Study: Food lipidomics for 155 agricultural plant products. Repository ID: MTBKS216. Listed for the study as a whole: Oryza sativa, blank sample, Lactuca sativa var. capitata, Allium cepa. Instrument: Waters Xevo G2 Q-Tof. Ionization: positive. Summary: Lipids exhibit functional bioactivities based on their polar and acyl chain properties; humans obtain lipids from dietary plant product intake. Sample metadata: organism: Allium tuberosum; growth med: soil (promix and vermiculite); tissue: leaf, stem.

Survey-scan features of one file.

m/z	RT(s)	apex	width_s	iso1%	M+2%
871.563	517	1.4e3	15	-	-
147.933	517	8.3e2	36	-	-
1016.877	517	5.3e2	8	-	-
907.775	517	4.5e2	9	-	-
970.828	517	2.5e2	4	-	-
943.849	518	8.5e2	13	53	-
690.499	518	7.3e2	15	-	-
930.801	518	5.5e2	11	-	-
879.734	518	4.8e2	7	-	-
129.102	518	3.8e2	12	-	-
922.714	518	2.5e2	8	-	-
920.855	519	1.6e3	6	-	-
906.750	519	8.6e2	9	-	-
921.725	519	7.6e2	9	-	-
691.627	519	7.3e2	6	-	-
922.860	519	6.1e2	5	-	-
478.448	519	6.0e2	6	-	-
687.597	519	5.2e2	7	-	-
968.838	519	4.9e2	5	-	-
956.833	519	3.1e2	9	-	-
692.695	519	2.6e2	9	-	-
1392.239	521	1.4e3	6	-	-
1391.218	521	1.2e3	6	-	-
203.181	521	1.1e3	8	-	-
191.180	521	9.3e2	7	-	-
746.661	521	7.7e2	6	-	-
477.446	521	6.6e2	8	-	-
299.273	521	6.4e2	6	-	-
217.195	521	5.8e2	8	-	-
795.501	521	5.5e2	7	-	-
944.831	521	4.2e2	14	-	-
712.496	521	3.3e2	9	-	-
231.209	521	3.2e2	7	-	-
169.137	521	2.9e2	12	-	-
783.563	521	2.8e2	14	-	-
928.829	522	1.1e3	7	-	-
745.664	522	7.8e2	10	-	-
712.660	522	4.6e2	8	-	-
279.154	522	4.3e2	9	-	-
718.633	522	3.8e2	8	-	-
794.509	523	3.0e2	6	-	-
938.817	524	7.0e2	9	-	-
953.840	524	5.9e2	6	-	-
873.590	524	5.2e2	4	-	-
118.086	524	5.1e2	11	-	-
971.897	524	2.8e2	9	-	-
1005.830	524	9.3e2	8	98	-
1053.668	524	3.3e2	7	-	-
758.583	525	9.0e2	8	-	-
991.857	525	8.3e2	8	59	-
888.810	525	7.4e2	13	-	-
725.550	525	2.7e2	5	-	-
930.828	526	4.4e2	5	-	-
929.812	526	4.3e2	9	-	-
712.483	526	3.7e2	3	-	-
1042.697	526	2.6e2	4	-	-
1321.370	526	1.0e3	7	115	30
758.545	526	3.8e2	8	-	-
940.826	526	3.7e2	8	-	-
780.532	527	4.9e2	6	-	-
970.870	527	3.6e2	5	-	-
1060.940	527	2.8e2	6	-	-
147.932	528	9.8e2	25	-	-
892.820	528	6.5e2	5	60	-
714.514	528	6.4e2	12	-	-
1006.868	528	3.8e2	10	-	-
722.719	528	2.5e2	4	-	-
706.652	529	9.5e2	3	-	-
891.814	529	6.5e2	7	-	-
838.774	529	3.6e2	4	-	-
1042.888	529	2.9e2	4	-	-
397.388	529	2.9e2	4	-	-
891.800	529	8.1e2	5	-	-
1005.849	529	7.7e2	4	-	-
384.357	529	7.0e2	5	-	-
969.794	529	4.2e2	5	-	-
1055.693	529	3.1e2	9	-	-
241.200	530	5.1e2	5	-	-
712.472	530	2.8e2	4	-	-
873.543	530	2.7e2	4	-	-
1022.892	530	9.3e2	4	-	-
392.289	530	2.8e2	2	-	-
758.557	531	5.7e2	8	-	-
889.803	531	4.6e2	3	-	-
705.704	531	4.1e2	8	-	-
891.835	531	4.0e2	6	-	-
1024.885	531	3.9e2	4	-	-
1217.383	531	3.0e2	4	-	-
894.515	531	5.3e2	2	-	-
747.602	531	4.4e2	2	-	-
793.503	531	3.8e2	4	-	-
207.157	531	2.8e2	3	-	-
706.639	531	6.9e2	3	-	-
879.610	531	5.9e2	4	-	-
915.798	531	5.0e2	3	-	-
687.611	531	1.1e3	4	-	-
537.446	531	6.5e2	5	-	-
1218.375	531	4.8e2	4	-	-
123.119	531	4.0e2	4	-	-
709.580	531	3.8e2	3	-	-
